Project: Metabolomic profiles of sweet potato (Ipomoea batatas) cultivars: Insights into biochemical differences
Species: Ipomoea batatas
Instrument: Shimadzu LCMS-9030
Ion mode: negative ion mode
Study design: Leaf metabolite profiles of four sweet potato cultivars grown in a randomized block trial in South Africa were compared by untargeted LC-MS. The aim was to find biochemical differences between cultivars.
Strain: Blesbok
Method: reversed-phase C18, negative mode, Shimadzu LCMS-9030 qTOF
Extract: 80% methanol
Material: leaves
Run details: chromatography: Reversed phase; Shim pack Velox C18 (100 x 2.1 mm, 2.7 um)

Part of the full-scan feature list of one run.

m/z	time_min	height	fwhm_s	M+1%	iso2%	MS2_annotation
262.930	0.51	4.0e3	2	28	69
389.939	0.51	8.4e3	3	-	-
586.905	0.51	3.5e3	2	-	-
474.924	0.52	1.7e4	2	40	28
500.921	0.52	1.2e4	2	-	-
542.901	0.52	5.0e3	2	44	32
540.903	0.52	4.5e3	2	-	-
386.940	0.52	5.0e4	3	-	-
388.938	0.52	2.6e4	3	-	-
472.925	0.52	2.3e4	2	-	-
473.926	0.52	1.4e4	2	-	-
428.919	0.52	1.2e4	3	38	28
427.922	0.52	1.0e4	3	-	-
502.919	0.52	8.7e3	2	42	31
501.921	0.52	7.3e3	2	-	-
390.937	0.52	4.6e3	3	27	-
514.905	0.52	4.2e3	2	-	-
588.905	0.52	3.7e3	2	49	39
387.941	0.53	2.3e4	3	-	-
426.920	0.53	1.7e4	3	-	-
358.945	0.53	9.1e3	3	-	-
359.946	0.53	4.9e3	3	-	-
513.906	0.53	3.5e3	2	-	-
360.943	0.53	5.0e3	3	-	-
512.905	0.53	4.7e3	3	-	-
556.886	0.54	5.5e3	1	-	-
557.887	0.54	3.9e3	1	-	-
244.964	0.54	1.8e4	3	-	-
442.906	0.54	7.6e3	1	33	50
246.962	0.54	5.8e3	3	24	11
558.886	0.54	5.1e3	1	48	46
640.846	0.54	4.2e3	1	40	84
272.959	0.55	9.8e4	3	32	33
554.863	0.55	7.5e3	1	50	98
245.965	0.55	5.8e3	3	-	-
114.988	0.55	5.9e3	4	13	15
640.830	0.55	4.7e3	1	-	-
158.978	0.55	2.3e4	4	16	14
440.882	0.55	1.6e4	1	34	55
524.843	0.55	4.7e3	1	34	80
242.940	0.56	7.0e3	2	22	27
289.949	0.56	4.6e3	1	27	35
326.901	0.56	5.8e3	1	-	-
410.863	0.56	5.6e3	1	24	38
461.152	0.57	1.0e4	2	-	-	C16H29O15-
427.853	0.57	3.6e3	1	-	-
471.076	0.58	4.1e3	2	17	-
387.115	0.59	3.0e4	2	16	4
341.109	0.59	1.4e4	2	16	4
179.056	0.59	7.4e3	4	12	-
162.940	0.59	5.7e3	3	-	-
292.008	0.60	1.1e4	3	10	11
215.033	0.60	6.3e3	4	-	-
451.123	0.60	5.4e3	5	22	41
377.086	0.60	3.6e4	4	15	34
242.052	0.60	4.5e3	6	9	-
478.142	0.60	1.7e4	4	18	6
404.105	0.61	1.4e5	4	15	4
191.056	0.62	7.8e4	5	-	-
533.173	0.62	4.2e4	3	22	6
192.060	0.64	6.5e3	5	22	-
207.051	0.64	3.5e3	4	-	-
527.139	0.64	9.5e3	4	-	-
383.120	0.64	6.1e3	4	-	-	C14H23O12-
185.022	0.65	6.0e3	10	-	-
133.014	0.65	2.2e4	6	-	-
115.003	0.66	4.3e3	6	-	-
329.927	0.67	3.7e3	7	-	-
496.915	0.68	3.9e3	7	-	-
458.959	0.69	1.3e4	8	-	-
362.998	0.69	4.2e3	8	-	-
111.008	0.70	2.3e4	10	8	-
688.943	0.71	4.3e3	7	-	-
650.987	0.71	3.8e3	6	28	-
191.020	0.71	1.4e5	11	8	-
556.929	0.71	3.5e3	7	23	-
421.003	0.72	3.0e4	7	-	-
173.009	0.72	7.4e3	12	-	-
203.020	0.72	3.7e3	14	-	-
405.020	0.73	7.2e3	8	27	21
442.975	0.73	5.9e3	9	-	-
423.004	0.73	3.7e3	7	-	-
422.007	0.74	4.7e3	7	-	-
672.958	0.74	3.5e3	6	-	-
439.078	0.80	5.5e3	13	-	-
431.105	0.80	6.5e3	16	-	-
317.055	0.81	7.0e3	22	-	-
369.083	0.85	4.8e3	7	-	-
387.115	0.85	1.5e4	17	-	-
461.152	0.88	3.9e3	17	-	-
359.099	0.92	5.3e3	8	-	-
371.099	0.95	6.0e3	11	-	-
331.067	0.97	2.1e4	9	16	-
315.072	1.14	8.4e3	11	-	-	C13H15O9-
463.110	1.15	3.9e3	7	20	-
341.088	1.20	4.2e3	15	-	-
301.057	1.28	1.8e4	18	15	-	C12H13O9-
433.099	1.39	6.3e3	11	-	-
353.220	1.47	3.9e3	17	-	-
369.083	1.47	5.5e3	18	-	-
376.074	1.47	4.1e3	18	-	-
354.092	1.49	4.9e4	16	20	-
708.188	1.49	6.9e3	11	-	-
729.166	1.50	1.1e4	13	38	17	C32H34NaO18-
451.058	1.50	5.6e3	17	21	-
353.088	1.50	2.6e5	16	-	-
375.070	1.50	2.2e4	19	-	-
707.184	1.51	1.9e4	10	-	-	C32H35O18-
365.019	1.53	4.1e3	14	-	-
353.220	1.53	3.9e3	17	-	-
315.073	1.63	8.2e3	14	-	-
373.034	1.66	3.5e3	9	22	-
447.115	1.69	9.8e3	10	-	-
341.088	1.71	1.4e4	13	-	-
137.024	1.81	3.6e3	9	10	-
386.146	1.85	4.7e3	13	-	-
311.078	1.89	1.8e4	14	-	-	C14H15O8-
533.131	1.97	3.6e3	22	-	-
359.078	2.06	1.1e4	16	-	-
339.073	2.19	7.0e3	14	-	-
727.196	2.22	3.5e3	24	-	-
353.088	2.25	1.9e4	15	-	-	C16H17O9-
354.092	2.26	4.1e3	14	-	-
369.083	2.32	1.5e4	18	-	-	C16H17O10-
207.051	2.33	4.2e3	16	-	-
367.065	2.38	6.7e3	13	-	-
299.078	2.39	2.2e4	13	-	-
137.024	2.41	5.5e3	13	-	-
329.029	2.47	8.2e3	9	-	-
153.019	2.47	8.0e3	17	10	-
417.104	2.68	7.0e3	18	22	-
341.088	2.86	1.7e4	8	-	-
135.045	2.90	4.1e3	9	12	-
179.035	2.91	2.2e4	7	-	-
421.076	2.94	1.4e4	12	21	5
353.222	2.94	3.5e3	14	-	-
707.370	2.99	6.7e3	9	-	-
695.184	3.01	4.5e3	11	-	-
708.331	3.05	4.5e3	2	-	-
708.370	3.10	5.0e3	1	-	-
708.356	3.12	8.2e3	4	-	-
709.342	3.13	3.6e3	4	-	-
353.010	3.14	5.3e3	5	-	-
731.172	3.14	6.3e3	22	-	-
745.138	3.14	3.9e3	21	-	-
451.060	3.15	1.2e4	20	23	-
760.096	3.15	6.8e3	19	-	-
435.070	3.15	3.5e3	25	-	-
729.167	3.16	5.4e4	22	-	-	C32H34NaO18-
708.188	3.17	1.7e5	17	28	-
191.056	3.17	5.6e4	21	9	-	C7H11O6-
761.101	3.17	4.4e3	19	-	-
191.015	3.18	7.5e3	22	-	-
353.088	3.18	3.9e5	25	23	-
707.185	3.19	4.2e5	19	-	-	C32H35O18-
730.170	3.19	2.0e4	22	-	-
710.193	3.19	1.1e4	14	23	-
727.174	3.20	1.3e4	17	41	-
355.094	3.20	1.7e4	23	-	-
708.332	3.21	4.1e3	11	-	-
705.169	3.22	5.1e3	16	-	-
707.388	3.22	4.6e3	8	-	-
658.157	3.22	5.1e3	9	-	-
173.045	3.22	3.6e3	18	-	-
671.167	3.26	5.1e3	9	-	-
375.070	3.31	8.6e3	12	-	-
191.019	3.31	5.4e3	1	-	-
353.220	3.31	3.7e3	4	-	-
421.076	3.32	1.4e4	11	20	-	C17H18NaO11-
611.163	3.34	4.2e3	5	-	-	C27H31O16-
191.019	3.35	3.5e3	3	-	-
399.094	3.38	4.9e4	5	20	-
191.035	3.38	9.8e3	5	-	-
389.065	3.40	9.6e3	5	-	-
427.089	3.40	4.4e3	5	-	-	C18H19O12-
443.193	3.41	7.6e3	4	22	-
459.151	3.41	4.3e3	7	-	-
341.088	3.42	1.3e4	4	18	-
377.055	3.45	8.1e3	4	19	-
369.083	3.46	8.6e3	4	24	-
543.046	3.47	9.3e3	4	27	15	C21H19O15S-
465.018	3.48	6.2e3	5	-	-
327.052	3.48	4.3e3	5	-	-
595.168	3.50	8.5e4	4	30	8
839.207	3.51	4.5e3	6	47	24
646.179	3.51	6.2e3	7	39	11
305.070	3.51	1.8e5	5	15	7
681.148	3.52	5.8e3	4	38	20
659.165	3.52	5.7e3	4	33	15
707.184	3.53	4.5e4	4	38	-	C32H35O18-
191.012	3.53	4.4e3	3	-	-
729.166	3.53	8.6e3	4	35	19
375.070	3.53	7.0e3	6	20	-
353.088	3.54	2.5e5	5	19	-
709.190	3.54	4.5e3	4	-	-
191.056	3.54	1.6e4	6	-	-
663.141	3.55	1.6e4	4	37	-
711.158	3.56	2.0e4	4	38	-
336.109	3.56	5.1e3	5	-	-
784.151	3.56	4.6e3	5	37	-
382.115	3.57	8.3e3	4	22	-
837.194	3.57	5.7e3	6	52	-
313.072	3.57	7.5e3	5	24	-	C17H13O6-
713.169	3.57	4.5e3	5	-	-
650.153	3.58	5.8e3	4	40	23
531.115	3.59	7.1e4	11	29	-	C25H23O13-
319.086	3.59	3.9e3	4	17	-
293.086	3.59	5.2e3	6	20	-
337.093	3.60	1.3e4	4	20	5
447.152	3.60	5.7e3	4	23	-
533.130	3.61	4.5e4	8	26	8	C25H25O13-
292.083	3.61	3.3e4	6	-	-	C14H14NO6-
274.072	3.62	4.8e3	6	-	-
870.220	3.62	9.7e3	9	-	-
434.106	3.62	6.9e3	11	46	-
705.169	3.62	4.0e3	12	36	-
769.206	3.62	3.9e3	4	43	16
869.216	3.63	2.1e4	9	-	-	C41H41O21-
871.222	3.63	3.5e3	10	-	-
695.163	3.63	3.4e4	10	36	12	C34H31O16-
341.088	3.63	1.2e4	4	18	-
379.162	3.64	1.5e4	4	20	-
455.154	3.64	3.9e3	4	22	-
867.201	3.65	1.0e4	12	45	-
387.167	3.65	9.8e4	4	20	4
239.060	3.67	1.4e4	4	10	7
371.099	3.68	6.7e3	4	21	-
367.104	3.68	3.7e4	5	20	4
553.098	3.68	3.5e3	5	-	-
521.131	3.69	3.5e3	5	41	-
303.091	3.70	2.2e4	5	16	-
835.215	3.70	3.9e3	5	57	-
161.082	3.70	3.6e3	4	-	-
625.142	3.71	3.8e4	4	30	9
821.193	3.71	1.2e4	5	42	14
365.182	3.71	5.7e3	4	25	15
385.115	3.71	9.3e3	4	21	-
595.078	3.72	1.4e4	5	32	14	C25H23O15S-
509.088	3.72	4.1e3	4	30	-
820.190	3.72	2.6e4	5	-	-
431.193	3.72	5.4e3	4	-	-
469.082	3.72	4.8e3	4	-	-
337.093	3.72	1.8e4	4	20	-
547.145	3.73	3.8e3	6	36	-
395.193	3.74	2.3e4	3	21	-
485.131	3.74	3.9e3	3	27	-
433.113	3.74	8.0e3	4	-	-
429.141	3.74	7.3e3	3	24	-
515.623	3.75	1.4e4	4	-	-
449.110	3.75	6.7e3	2	32	-
514.113	3.75	6.3e3	4	62	-
661.161	3.75	4.8e3	2	43	-
677.175	3.75	4.6e3	7	-	-
819.219	3.76	1.2e4	2	-	-
693.148	3.77	2.1e4	10	36	-	C34H29O16-
515.356	3.78	4.1e3	4	68	-
515.121	3.79	5.9e5	13	45	10	C25H23O12-
515.651	3.79	5.2e3	9	-	-
515.762	3.79	5.0e3	9	101	-
515.415	3.79	4.9e3	10	59	-
516.287	3.79	4.7e3	4	106	-
515.682	3.79	4.6e3	3	81	-
515.733	3.79	4.5e3	9	68	-
515.812	3.79	4.3e3	8	75	-
515.835	3.79	4.1e3	10	-	-
515.885	3.79	4.1e3	9	-	-
515.569	3.79	3.9e3	9	-	-
515.939	3.79	3.8e3	4	38	-
515.966	3.79	3.8e3	9	85	-
516.745	3.79	3.5e3	10	-	-
515.324	3.79	5.1e3	8	-	-
515.711	3.79	4.9e3	10	71	-
516.587	3.79	3.5e3	10	-	-
821.235	3.80	3.0e4	6	46	21
515.487	3.80	4.5e3	6	-	-
191.056	3.81	5.0e3	7	-	-
353.011	3.81	5.2e3	2	-	-
515.598	3.81	4.6e3	10	-	-
305.107	3.82	1.0e4	6	-	-
353.088	3.82	3.6e4	8	19	-
627.050	3.83	1.2e4	7	30	-
493.100	3.83	1.2e4	5	-	-
467.160	3.83	4.5e3	5	25	-
897.121	3.84	9.6e4	4	46	19
805.204	3.84	2.8e4	4	41	17
983.288	3.84	4.4e3	5	44	23
557.062	3.84	5.8e3	5	30	-	C22H21O15S-
613.094	3.84	1.0e4	11	30	-
380.993	3.85	3.7e4	5	19	9
301.036	3.86	8.8e3	5	-	-
433.209	3.86	5.9e3	7	28	-
491.120	3.86	3.5e3	6	38	-
535.110	3.86	6.0e3	5	30	-	C24H23O14-
845.091	3.86	5.7e3	4	38	20
979.218	3.87	1.1e4	4	55	21
477.105	3.87	9.3e3	9	-	-
609.147	3.87	4.3e3	5	-	-
353.008	3.88	7.9e3	2	-	-
463.089	3.88	6.4e4	6	24	6
601.121	3.89	4.3e3	5	38	-
989.240	3.89	4.0e3	4	52	27
505.100	3.90	1.2e4	5	-	-	Quercetin-3-O-glucosyl-6''-acetate, C23H22O13 [M-H]-
473.110	3.90	8.5e3	5	-	-
549.089	3.91	4.9e3	5	28	-
695.163	3.91	1.7e4	7	-	-	C34H31O16-
537.103	3.91	7.8e3	16	-	-	C25H22NaO12-
506.103	3.91	4.0e3	5	-	-
921.216	3.92	6.7e3	4	48	29
881.126	3.93	1.7e4	4	44	21
696.166	3.93	6.2e3	6	35	10
503.121	3.93	4.9e3	6	-	-
475.219	3.93	4.3e3	7	28	-
405.087	3.93	1.2e4	4	18	10	C16H21O10S-
509.088	3.93	6.3e3	5	-	-
530.140	3.93	4.6e3	8	27	-
542.131	3.95	8.1e3	5	34	-	C26H24NO12-
304.980	3.95	3.7e3	5	17	-
364.998	3.95	2.0e4	5	19	9	C15H9O9S-
725.210	3.95	8.0e3	4	41	-
429.144	3.95	6.2e3	5	-	-
441.144	3.96	9.8e3	5	26	-
499.126	3.96	7.5e3	9	-	-	C25H23O11-
691.168	3.96	7.1e3	5	47	-
693.279	3.96	3.7e3	6	43	-
549.199	3.96	2.9e4	5	31	-	C27H33O12-
451.071	3.96	1.9e4	4	-	-
529.136	3.96	1.4e4	8	-	-
967.200	3.96	8.8e3	4	57	25
707.163	3.96	4.0e3	10	-	-
447.094	3.96	2.5e4	5	25	6	Kaempferol-3-O-glucoside, C21H20O11 [M-H]-
721.179	3.96	4.9e3	4	49	-	C36H33O16-
193.051	3.97	1.6e5	5	13	2
671.120	3.97	2.6e4	7	35	17
452.075	3.97	4.6e3	5	-	-
461.110	3.98	3.5e4	5	27	-
335.035	3.98	3.9e3	5	-	-
263.096	3.99	4.2e3	5	-	-
395.009	3.99	4.1e3	4	25	-
505.265	3.99	5.3e3	7	-	-
265.075	3.99	4.4e3	5	16	-
489.105	3.99	4.2e3	5	-	-
677.153	4.01	6.1e4	5	38	11	3,4,5-tricaffeoylquinic acid, C34H30O15 [M-H]-
515.281	4.01	4.1e3	7	-	-
551.213	4.01	6.5e3	5	-	-
505.209	4.02	7.6e3	4	29	14
597.220	4.02	3.6e3	7	-	-
497.335	4.02	3.5e3	4	32	-
547.226	4.03	3.6e3	8	35	-
431.136	4.03	4.4e3	5	-	-
833.199	4.04	1.2e4	4	44	-
521.262	4.04	5.3e3	7	39	-
461.240	4.04	6.6e3	20	-	-
545.171	4.05	6.0e3	5	-	-
317.070	4.05	2.0e4	4	16	-
681.220	4.05	4.0e3	5	44	-
473.146	4.06	1.6e4	4	28	9	C24H25O10-
518.138	4.06	1.1e4	5	29	-
707.199	4.06	7.6e3	4	-	-
577.194	4.06	4.7e3	4	37	-
549.237	4.06	8.0e3	5	33	-
430.155	4.06	3.8e3	5	-	-
503.251	4.07	2.9e4	4	27	-
511.219	4.07	1.2e4	5	32	11	C25H35O11-
635.236	4.07	6.8e3	6	-	-	C31H39O14-
561.126	4.07	4.5e3	4	-	-
515.255	4.07	3.6e3	12	-	-
479.251	4.08	4.8e3	7	25	-
429.176	4.08	4.7e3	9	-	-
623.142	4.09	5.4e3	6	36	28
591.254	4.09	4.5e3	5	-	-
783.220	4.09	9.5e3	4	43	35
545.131	4.10	4.0e3	4	32	-
533.162	4.10	3.8e3	6	-	-
267.091	4.10	4.4e4	4	13	-
445.151	4.11	5.2e3	4	-	-
805.240	4.12	2.3e4	4	45	-
519.189	4.12	5.6e3	5	38	-
289.112	4.13	9.8e4	5	15	7
531.152	4.13	3.2e4	5	30	-	C26H27O12-
765.209	4.13	5.1e3	5	41	-
927.168	4.13	4.6e3	3	46	23
497.207	4.13	3.5e3	5	32	-
603.177	4.13	1.9e4	5	29	13
487.162	4.13	1.5e4	5	33	8
821.271	4.13	1.1e4	3	47	27
911.137	4.13	7.3e3	4	55	29
395.008	4.14	1.3e5	5	18	9	C16H11O10S-
459.224	4.14	4.0e3	11	-	-
315.051	4.14	1.2e4	5	19	-
377.182	4.15	4.5e3	11	25	-
787.287	4.15	4.3e3	3	-	-
497.167	4.15	1.2e4	5	25	-	C23H29O12-
420.196	4.16	4.4e3	5	24	-
453.178	4.16	6.1e3	5	31	-	C22H29O10-
945.598	4.16	4.6e3	4	57	28
419.193	4.17	1.8e4	5	-	-
603.210	4.17	9.9e3	8	33	14
967.618	4.17	1.6e4	4	60	29
724.507	4.18	4.1e4	5	-	-
677.499	4.18	5.6e3	4	43	16
